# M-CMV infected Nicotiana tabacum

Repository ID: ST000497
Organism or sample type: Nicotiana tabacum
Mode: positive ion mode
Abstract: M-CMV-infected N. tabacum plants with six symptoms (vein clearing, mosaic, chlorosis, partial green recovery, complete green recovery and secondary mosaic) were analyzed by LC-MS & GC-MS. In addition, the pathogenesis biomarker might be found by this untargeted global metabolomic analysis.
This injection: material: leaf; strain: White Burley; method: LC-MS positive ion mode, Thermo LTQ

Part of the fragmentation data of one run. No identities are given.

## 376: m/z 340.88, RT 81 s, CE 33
| m/z | rel. int. |
|---|---|
| 119.96 | 5 |
| 143.98 | 8 |
| 161.02 | 54 |
| 162.04 | 100 |
| 163.18 | 19 |
| 179.04 | 7 |
| 207.58 | 4 |
| 218.12 | 8 |
| 265.68 | 4 |
| 279.14 | 20 |
| 294.04 | 8 |
| 295.11 | 12 |
| 296.07 | 11 |
| 305.17 | 5 |
| 308.15 | 20 |
| 309.01 | 15 |
| 321.57 | 8 |
| 322.60 | 20 |
| 323.23 | 36 |
| 323.83 | 70 |
| 325.07 | 27 |
| 325.98 | 9 |

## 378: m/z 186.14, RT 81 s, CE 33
| m/z | rel. int. |
|---|---|
| 139.97 | 23 |
| 168.01 | 5 |
| 168.98 | 100 |

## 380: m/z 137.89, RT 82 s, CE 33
| m/z | rel. int. |
|---|---|
| 121.01 | 100 |

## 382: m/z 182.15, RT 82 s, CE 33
| m/z | rel. int. |
|---|---|
| 133.95 | 4 |
| 135.97 | 23 |
| 165.05 | 100 |

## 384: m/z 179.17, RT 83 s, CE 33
| m/z | rel. int. |
|---|---|
| 130.07 | 5 |
| 132.00 | 67 |
| 132.96 | 7 |
| 147.90 | 100 |
| 161.04 | 7 |
| 162.13 | 4 |

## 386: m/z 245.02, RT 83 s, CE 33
| m/z | rel. int. |
|---|---|
| 112.90 | 100 |

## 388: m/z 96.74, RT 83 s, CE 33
| m/z | rel. int. |
|---|---|
| 68.92 | 1 |
| 96.87 | 100 |

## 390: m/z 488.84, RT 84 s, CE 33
| m/z | rel. int. |
|---|---|
| 245.01 | 100 |
| 444.04 | 4 |
| 470.33 | 4 |

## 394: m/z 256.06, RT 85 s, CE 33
| m/z | rel. int. |
|---|---|
| 238.97 | 100 |

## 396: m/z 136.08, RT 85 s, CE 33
| m/z | rel. int. |
|---|---|
| 88.93 | 7 |
| 118.84 | 100 |
| 135.93 | 28 |

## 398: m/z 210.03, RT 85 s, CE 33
| m/z | rel. int. |
|---|---|
| 175.03 | 5 |
| 177.89 | 9 |
| 192.89 | 100 |

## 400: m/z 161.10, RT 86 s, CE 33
| m/z | rel. int. |
|---|---|
| 106.03 | 7 |
| 107.03 | 25 |
| 129.97 | 4 |
| 132.02 | 8 |
| 143.21 | 8 |
| 143.94 | 100 |
| 161.14 | 13 |

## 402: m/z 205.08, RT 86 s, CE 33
| m/z | rel. int. |
|---|---|
| 169.31 | 7 |
| 170.02 | 15 |
| 186.09 | 24 |
| 187.02 | 60 |
| 187.96 | 100 |

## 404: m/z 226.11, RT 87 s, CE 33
| m/z | rel. int. |
|---|---|
| 162.88 | 10 |
| 208.79 | 100 |

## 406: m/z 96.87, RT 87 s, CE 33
| m/z | rel. int. |
|---|---|
| 54.93 | 1 |
| 68.90 | 1 |
| 96.90 | 100 |

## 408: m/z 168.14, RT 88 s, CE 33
| m/z | rel. int. |
|---|---|
| 121.05 | 11 |
| 122.07 | 13 |
| 122.97 | 4 |
| 125.25 | 5 |
| 125.96 | 41 |
| 127.02 | 3 |
| 134.78 | 25 |
| 136.95 | 4 |
| 139.03 | 5 |
| 139.94 | 8 |
| 149.06 | 12 |
| 150.12 | 37 |
| 151.08 | 100 |
| 152.04 | 7 |
| 168.10 | 5 |

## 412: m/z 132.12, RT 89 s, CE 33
| m/z | rel. int. |
|---|---|
| 85.94 | 100 |
| 131.99 | 4 |

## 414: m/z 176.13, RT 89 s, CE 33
| m/z | rel. int. |
|---|---|
| 129.94 | 100 |
| 158.13 | 6 |
| 159.01 | 10 |

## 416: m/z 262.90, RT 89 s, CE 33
| m/z | rel. int. |
|---|---|
| 85.79 | 10 |
| 132.00 | 100 |
| 148.05 | 4 |
| 172.95 | 31 |
| 174.98 | 4 |
| 185.08 | 4 |
| 186.95 | 32 |
| 205.00 | 4 |
| 212.83 | 7 |
| 216.05 | 10 |
| 217.08 | 13 |
| 227.18 | 4 |
| 231.02 | 92 |
| 233.48 | 6 |
| 235.15 | 3 |
| 244.37 | 15 |
| 245.14 | 20 |
| 246.09 | 7 |
| 249.01 | 23 |

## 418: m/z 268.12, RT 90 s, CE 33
| m/z | rel. int. |
|---|---|
| 88.91 | 3 |
| 135.90 | 100 |
| 251.08 | 4 |

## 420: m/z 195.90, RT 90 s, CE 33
| m/z | rel. int. |
|---|---|
| 163.16 | 23 |
| 163.88 | 100 |
| 177.07 | 7 |
| 178.14 | 6 |
| 179.04 | 12 |
| 181.66 | 6 |

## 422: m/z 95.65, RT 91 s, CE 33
| m/z | rel. int. |
|---|---|
| 66.88 | 1 |
| 95.88 | 100 |

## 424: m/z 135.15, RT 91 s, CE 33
| m/z | rel. int. |
|---|---|
| 88.94 | 100 |
| 135.12 | 4 |

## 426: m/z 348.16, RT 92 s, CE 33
| m/z | rel. int. |
|---|---|
| 118.93 | 4 |
| 135.94 | 100 |
| 137.11 | 6 |
| 268.19 | 4 |
| 330.11 | 32 |
| 331.16 | 4 |

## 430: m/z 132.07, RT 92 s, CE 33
| m/z | rel. int. |
|---|---|
| 85.97 | 100 |
| 131.91 | 3 |

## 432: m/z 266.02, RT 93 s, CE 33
| m/z | rel. int. |
|---|---|
| 134.92 | 7 |
| 161.13 | 29 |
| 176.05 | 70 |
| 183.11 | 7 |
| 188.20 | 16 |
| 190.02 | 81 |
| 192.23 | 15 |
| 202.10 | 8 |
| 207.95 | 17 |
| 208.84 | 19 |
| 219.04 | 20 |
| 220.15 | 41 |
| 221.00 | 18 |
| 223.18 | 9 |
| 234.02 | 100 |
| 239.31 | 10 |
| 247.28 | 24 |
| 248.26 | 36 |
| 249.01 | 18 |
| 250.99 | 63 |
| 251.94 | 29 |
| 257.13 | 13 |

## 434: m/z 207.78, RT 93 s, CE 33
| m/z | rel. int. |
|---|---|
| 88.96 | 10 |
| 123.03 | 7 |
| 133.19 | 12 |
| 134.19 | 29 |
| 135.02 | 100 |
| 136.00 | 12 |
| 146.98 | 7 |
| 148.10 | 7 |
| 149.08 | 32 |
| 151.20 | 11 |
| 161.16 | 16 |
| 162.02 | 6 |
| 164.02 | 31 |
| 172.10 | 9 |
| 174.92 | 20 |
| 175.99 | 27 |
| 179.07 | 12 |
| 180.03 | 9 |
| 189.02 | 75 |
| 190.03 | 32 |
| 190.97 | 14 |
| 192.93 | 10 |

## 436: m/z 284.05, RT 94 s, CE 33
| m/z | rel. int. |
|---|---|
| 151.91 | 100 |

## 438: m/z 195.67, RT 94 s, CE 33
| m/z | rel. int. |
|---|---|
| 135.14 | 3 |
| 163.08 | 31 |
| 163.91 | 100 |
| 177.10 | 10 |
| 177.97 | 7 |
| 179.03 | 4 |
| 181.89 | 5 |

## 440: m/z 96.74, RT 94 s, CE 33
| m/z | rel. int. |
|---|---|
| 54.96 | 1 |
| 69.07 | 1 |
| 96.83 | 100 |

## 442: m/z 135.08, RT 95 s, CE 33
| m/z | rel. int. |
|---|---|
| 88.96 | 100 |
| 135.07 | 7 |

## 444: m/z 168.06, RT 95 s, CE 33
| m/z | rel. int. |
|---|---|
| 150.97 | 100 |

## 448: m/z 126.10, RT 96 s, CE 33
| m/z | rel. int. |
|---|---|
| 108.83 | 100 |
| 125.93 | 12 |

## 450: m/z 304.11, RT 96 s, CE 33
| m/z | rel. int. |
|---|---|
| 199.20 | 23 |
| 285.07 | 5 |
| 286.25 | 20 |
| 286.95 | 100 |

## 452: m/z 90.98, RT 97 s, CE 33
| m/z | rel. int. |
|---|---|
| 71.99 | 3 |
| 90.87 | 100 |

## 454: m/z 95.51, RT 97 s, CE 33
| m/z | rel. int. |
|---|---|
| 94.95 | 100 |
| 95.84 | 76 |

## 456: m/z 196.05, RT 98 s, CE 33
| m/z | rel. int. |
|---|---|
| 163.07 | 15 |
| 163.83 | 100 |
| 177.08 | 4 |
| 178.05 | 5 |
| 179.14 | 4 |
| 181.73 | 6 |

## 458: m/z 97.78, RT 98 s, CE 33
| m/z | rel. int. |
|---|---|
| 54.81 | 3 |
| 68.95 | 4 |
| 69.81 | 2 |
| 97.95 | 100 |

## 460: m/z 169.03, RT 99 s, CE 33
| m/z | rel. int. |
|---|---|
| 123.04 | 21 |
| 150.90 | 4 |
| 151.94 | 100 |

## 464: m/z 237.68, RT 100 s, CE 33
| m/z | rel. int. |
|---|---|
| 71.95 | 28 |
| 83.99 | 4 |
| 128.93 | 5 |
| 129.95 | 4 |
| 147.04 | 15 |
| 185.05 | 48 |
| 186.18 | 5 |
| 213.14 | 100 |
| 214.12 | 9 |
| 219.14 | 3 |
| 220.10 | 4 |
| 226.31 | 5 |
| 228.65 | 5 |

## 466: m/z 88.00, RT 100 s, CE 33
| m/z | rel. int. |
|---|---|
| 71.01 | 1 |
| 87.86 | 100 |

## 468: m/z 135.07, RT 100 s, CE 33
| m/z | rel. int. |
|---|---|
| 88.95 | 100 |
| 135.13 | 18 |

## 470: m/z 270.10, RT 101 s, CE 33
| m/z | rel. int. |
|---|---|
| 251.14 | 4 |
| 252.98 | 100 |

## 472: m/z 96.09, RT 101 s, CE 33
| m/z | rel. int. |
|---|---|
| 66.93 | 1 |
| 95.78 | 100 |

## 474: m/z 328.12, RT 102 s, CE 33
| m/z | rel. int. |
|---|---|
| 131.07 | 16 |
| 149.04 | 100 |
| 292.68 | 35 |
| 310.25 | 7 |
| 311.02 | 22 |

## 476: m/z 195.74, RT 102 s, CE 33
| m/z | rel. int. |
|---|---|
| 163.19 | 24 |
| 163.92 | 100 |
| 177.00 | 6 |
| 177.95 | 6 |
| 181.76 | 4 |

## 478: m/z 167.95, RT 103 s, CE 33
| m/z | rel. int. |
|---|---|
| 134.91 | 6 |
| 150.96 | 100 |

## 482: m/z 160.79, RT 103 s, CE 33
| m/z | rel. int. |
|---|---|
| 88.06 | 7 |
| 105.90 | 8 |
| 106.95 | 25 |
| 128.83 | 5 |
| 130.04 | 6 |
| 131.93 | 8 |
| 133.03 | 5 |
| 142.03 | 4 |
| 143.15 | 14 |
| 144.02 | 100 |
| 146.08 | 4 |
| 161.03 | 13 |

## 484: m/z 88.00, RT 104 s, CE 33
| m/z | rel. int. |
|---|---|
| 71.06 | 1 |
| 87.96 | 100 |

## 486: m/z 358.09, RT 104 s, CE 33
| m/z | rel. int. |
|---|---|
| 145.00 | 4 |
| 162.81 | 12 |
| 195.08 | 4 |
| 208.36 | 6 |
| 209.14 | 27 |
| 216.89 | 4 |
| 259.03 | 25 |
| 277.05 | 6 |
| 294.93 | 100 |
| 304.82 | 7 |
| 339.69 | 4 |
| 340.81 | 15 |

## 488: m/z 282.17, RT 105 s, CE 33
| m/z | rel. int. |
|---|---|
| 84.91 | 15 |
| 135.95 | 21 |
| 162.91 | 9 |
| 206.98 | 6 |
| 211.15 | 5 |
| 228.98 | 100 |
| 246.35 | 9 |
| 247.02 | 32 |
| 264.21 | 7 |
| 265.10 | 5 |

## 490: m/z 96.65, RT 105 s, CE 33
| m/z | rel. int. |
|---|---|
| 68.93 | 1 |
| 81.01 | 1 |
| 96.80 | 100 |

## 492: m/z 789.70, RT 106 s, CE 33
| m/z | rel. int. |
|---|---|
| 219.09 | 3 |
| 267.09 | 5 |
| 285.33 | 13 |
| 391.47 | 6 |
| 447.40 | 5 |
| 465.61 | 3 |
| 593.40 | 4 |
| 609.74 | 5 |
| 627.63 | 32 |
| 628.67 | 9 |
| 706.50 | 100 |
| 707.62 | 31 |
| 732.57 | 86 |
| 733.66 | 33 |
| 746.64 | 29 |
| 747.68 | 12 |
| 758.54 | 5 |
| 771.72 | 11 |
| 772.61 | 4 |

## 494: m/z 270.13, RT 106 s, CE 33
| m/z | rel. int. |
|---|---|
| 252.98 | 100 |

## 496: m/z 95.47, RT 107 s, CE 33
| m/z | rel. int. |
|---|---|
| 66.89 | 100 |
| 67.97 | 99 |

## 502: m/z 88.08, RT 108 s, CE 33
| m/z | rel. int. |
|---|---|
| 71.00 | 1 |
| 87.93 | 100 |

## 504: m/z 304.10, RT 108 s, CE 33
| m/z | rel. int. |
|---|---|
| 199.05 | 18 |
| 220.01 | 6 |
| 258.05 | 8 |
| 285.42 | 3 |
| 286.88 | 100 |

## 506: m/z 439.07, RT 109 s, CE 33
| m/z | rel. int. |
|---|---|
| 174.08 | 9 |
| 220.02 | 100 |

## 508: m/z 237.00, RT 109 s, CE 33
| m/z | rel. int. |
|---|---|
| 87.88 | 4 |
| 149.16 | 5 |
| 158.98 | 20 |
| 163.03 | 17 |
| 175.20 | 3 |
| 176.19 | 10 |
| 177.07 | 10 |
| 178.02 | 4 |
| 180.10 | 4 |
| 181.29 | 4 |
| 189.68 | 6 |
| 191.08 | 6 |
| 192.06 | 3 |
| 193.18 | 5 |
| 201.23 | 6 |
| 204.01 | 5 |
| 205.10 | 8 |
| 207.23 | 4 |
| 208.30 | 4 |
| 218.01 | 20 |
| 219.06 | 59 |
| 220.01 | 100 |

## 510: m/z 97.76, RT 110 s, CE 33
| m/z | rel. int. |
|---|---|
| 54.94 | 2 |
| 68.98 | 2 |
| 70.05 | 1 |
| 97.97 | 100 |

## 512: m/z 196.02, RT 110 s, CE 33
| m/z | rel. int. |
|---|---|
| 163.17 | 16 |
| 163.93 | 100 |
| 177.07 | 4 |
| 178.05 | 4 |
| 179.04 | 4 |
| 181.92 | 4 |

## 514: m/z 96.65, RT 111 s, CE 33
| m/z | rel. int. |
|---|---|
| 54.95 | 1 |
| 96.80 | 100 |

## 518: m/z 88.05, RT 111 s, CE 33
| m/z | rel. int. |
|---|---|
| 87.10 | 7 |
| 87.98 | 100 |
